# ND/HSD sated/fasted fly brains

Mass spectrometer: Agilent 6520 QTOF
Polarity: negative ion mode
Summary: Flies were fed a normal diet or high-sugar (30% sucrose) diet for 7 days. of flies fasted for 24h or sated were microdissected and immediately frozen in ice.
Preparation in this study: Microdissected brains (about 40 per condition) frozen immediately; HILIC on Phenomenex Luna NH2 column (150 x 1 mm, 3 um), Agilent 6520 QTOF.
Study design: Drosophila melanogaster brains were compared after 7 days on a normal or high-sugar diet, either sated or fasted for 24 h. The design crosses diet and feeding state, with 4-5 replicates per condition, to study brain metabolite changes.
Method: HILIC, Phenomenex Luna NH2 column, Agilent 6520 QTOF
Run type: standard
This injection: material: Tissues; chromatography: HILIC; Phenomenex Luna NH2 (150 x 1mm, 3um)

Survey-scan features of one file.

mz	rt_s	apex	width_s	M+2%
176.899	1175	8.1e2	8	-
306.076	1175	5.6e2	10	-
214.915	1176	8.6e2	24	-
473.847	1176	7.0e2	11	-
248.971	1177	1.2e3	20	-
186.975	1177	9.0e2	9	-
208.069	1177	8.2e2	21	-
270.939	1177	6.6e2	7	-
473.842	1177	6.5e2	20	-
455.100	1177	6.2e2	9	-
171.137	1177	5.4e2	15	-
387.838	1177	5.0e2	7	-
141.017	1177	4.8e2	9	-
983.996	1178	1.3e3	26	-
294.888	1178	1.3e3	16	-
255.233	1178	1.2e3	70	-
274.881	1178	1.1e3	15	-
192.906	1178	1.1e3	17	-
240.872	1178	1.0e3	10	-
114.932	1178	8.8e2	13	-
794.008	1178	8.8e2	12	-
238.872	1178	8.0e2	9	-
173.077	1178	7.8e2	17	-
388.830	1178	7.8e2	10	-
237.872	1178	7.1e2	7	-
387.832	1178	5.9e2	9	-
242.871	1178	5.7e2	5	-
273.882	1178	5.6e2	11	-
227.201	1178	5.1e2	7	-
174.058	1178	4.8e2	19	-
579.987	1179	1.3e3	8	-
528.050	1179	9.9e2	3	-
398.862	1179	9.2e2	9	-
176.047	1179	8.9e2	27	-
195.908	1179	8.9e2	10	-
116.962	1179	7.7e2	28	-
406.022	1179	6.5e2	7	-
384.832	1179	6.5e2	7	-
657.969	1179	6.4e2	6	-
363.081	1179	6.3e2	9	-
285.100	1179	5.7e2	13	-
416.271	1179	5.7e2	20	-
613.012	1180	1.1e3	7	-
196.907	1180	9.5e2	10	-
690.989	1180	7.2e2	5	-
561.976	1180	5.3e2	8	-
672.983	1181	1.2e3	8	-
270.882	1181	9.4e2	28	-
372.861	1181	8.1e2	9	-
654.972	1181	5.3e2	5	-
383.059	1182	9.2e2	4	-
438.051	1182	7.2e2	7	-
330.905	1182	6.5e2	11	-
442.860	1182	5.9e2	12	-
363.075	1182	4.7e2	8	-
252.922	1183	7.4e2	18	-
416.962	1183	7.4e2	17	-
384.012	1183	5.2e2	5	-
116.930	1187	5.8e2	13	-
283.264	1192	6.9e2	65	-
285.103	1192	5.9e2	8	-
1086.021	1193	6.3e2	24	-
390.862	1193	5.0e2	9	-
369.003	1194	1.3e3	12	-
176.044	1194	6.4e2	12	-
369.001	1195	1.2e3	14	-
270.881	1195	6.2e2	4	-
166.141	1196	5.9e2	16	-
122.135	1196	5.5e2	25	-
352.853	1196	5.2e2	8	-
353.030	1197	1.1e3	16	-
171.138	1197	5.6e2	20	-
143.011	1199	5.0e2	13	-
114.930	1200	6.2e2	24	-
194.928	1201	6.0e2	6	-
208.072	1201	5.6e2	14	-
291.086	1202	7.5e2	6	-
1000.933	1204	1.2e3	9	-
312.891	1204	1.0e3	19	-
1015.986	1204	7.5e2	9	-
143.108	1204	6.8e2	46	-
706.991	1204	5.2e2	23	-
176.049	1206	7.8e2	8	-
194.938	1207	8.9e2	7	-
390.869	1207	7.7e2	15	-
252.923	1209	7.2e2	16	-
372.857	1209	6.3e2	16	-
274.885	1211	5.5e2	8	-
361.078	1212	8.0e2	9	-
372.864	1213	7.8e2	18	-
494.944	1214	7.6e2	12	-
338.897	1216	6.9e2	14	-
214.915	1217	5.6e2	14	-
143.107	1217	4.7e2	16	-
116.962	1218	1.2e3	43	-
252.926	1218	1.0e3	19	-
248.975	1218	9.8e2	6	-
150.937	1218	7.8e2	8	-
416.961	1219	1.2e3	94	-
285.102	1219	5.6e2	6	-
956.975	1220	1.1e3	21	-
794.009	1220	7.0e2	6	-
120.040	1220	6.0e2	7	-
881.024	1220	5.8e2	44	-
1062.019	1220	5.3e2	5	-
1031.979	1220	5.1e2	14	-
330.903	1221	7.1e2	33	-
329.032	1222	8.1e2	23	-
252.921	1222	7.3e2	6	-
364.885	1222	6.8e2	11	-
195.907	1223	1.1e3	16	-
196.904	1223	9.1e2	6	-
611.144	1224	7.8e2	14	-
285.047	1224	5.1e2	6	-
248.970	1225	6.8e2	6	-
152.931	1226	7.2e2	38	-
176.896	1227	1.1e3	13	-
397.865	1227	8.1e2	19	-
181.014	1228	9.5e2	9	-
351.858	1228	4.8e2	20	-
171.141	1229	5.7e2	6	-
255.236	1230	1.1e3	12	-
196.908	1230	7.8e2	6	-
186.975	1231	9.3e2	9	-
137.026	1233	7.3e2	20	-
138.938	1233	6.0e2	27	-
371.868	1234	8.5e2	7	-
248.972	1234	7.9e2	35	-
353.860	1234	7.4e2	13	-
174.057	1235	6.4e2	32	-
431.834	1235	5.4e2	9	-
807.984	1236	8.3e2	17	-
208.071	1236	7.2e2	26	-
1031.984	1236	6.9e2	9	-
984.003	1236	6.1e2	29	-
1062.016	1236	4.8e2	17	-
171.138	1236	4.8e2	7	-
473.846	1239	4.7e2	27	-
400.003	1240	7.1e2	6	-
415.868	1240	5.9e2	7	-
329.026	1241	8.9e2	12	-
414.872	1241	8.5e2	23	-
395.867	1241	7.7e2	6	-
186.976	1241	7.5e2	7	-
143.107	1241	6.9e2	22	-
270.932	1241	5.5e2	9	-
176.896	1241	4.9e2	14	-
390.866	1242	6.8e2	25	-
372.860	1243	1.0e3	18	-
306.077	1243	6.6e2	16	-
252.924	1243	6.6e2	25	-
475.840	1244	8.9e2	53	-
137.937	1244	7.5e2	40	-
257.925	1244	7.5e2	36	-
535.806	1245	6.9e2	29	-
442.862	1245	5.9e2	14	-
495.939	1245	5.5e2	37	-
259.923	1245	4.8e2	4	-
177.041	1246	6.1e2	16	-
457.833	1246	4.7e2	13	-
285.099	1247	8.1e2	37	-
116.929	1247	7.3e2	15	-
150.936	1248	8.7e2	34	-
456.831	1248	7.4e2	31	-
283.264	1248	7.1e2	25	-
174.060	1248	6.8e2	14	-
372.866	1249	9.4e2	17	-
285.045	1249	5.9e2	8	-
137.936	1250	9.4e2	21	-
253.017	1250	5.8e2	13	-
550.770	1250	5.7e2	10	-
152.930	1250	5.1e2	14	-
390.866	1251	6.3e2	21	-
186.977	1252	8.9e2	11	-
414.872	1253	8.9e2	16	-
491.797	1253	5.1e2	8	-
572.916	1253	5.0e2	60	-
287.915	1254	5.1e2	15	-
157.125	1256	1.1e3	12	-
431.835	1258	6.1e2	17	-
552.817	1259	5.3e2	9	-
981.285	1259	4.9e2	10	-
171.137	1260	5.1e2	10	-
181.015	1264	6.0e2	7	-
473.846	1265	7.8e2	49	-
1000.929	1266	1.1e3	9	-
283.266	1266	6.7e2	14	-
628.753	1267	5.5e2	6	-
706.992	1267	4.9e2	13	-
167.023	1268	1.2e3	6	-
138.936	1268	8.7e2	8	-
329.029	1268	8.2e2	24	-
306.076	1268	6.1e2	18	-
181.011	1268	5.8e2	10	-
194.935	1269	1.3e3	28	-
442.865	1269	8.3e2	53	-
612.779	1269	6.4e2	6	-
193.053	1269	6.0e2	9	-
259.920	1269	5.4e2	16	-
289.908	1269	5.2e2	20	-
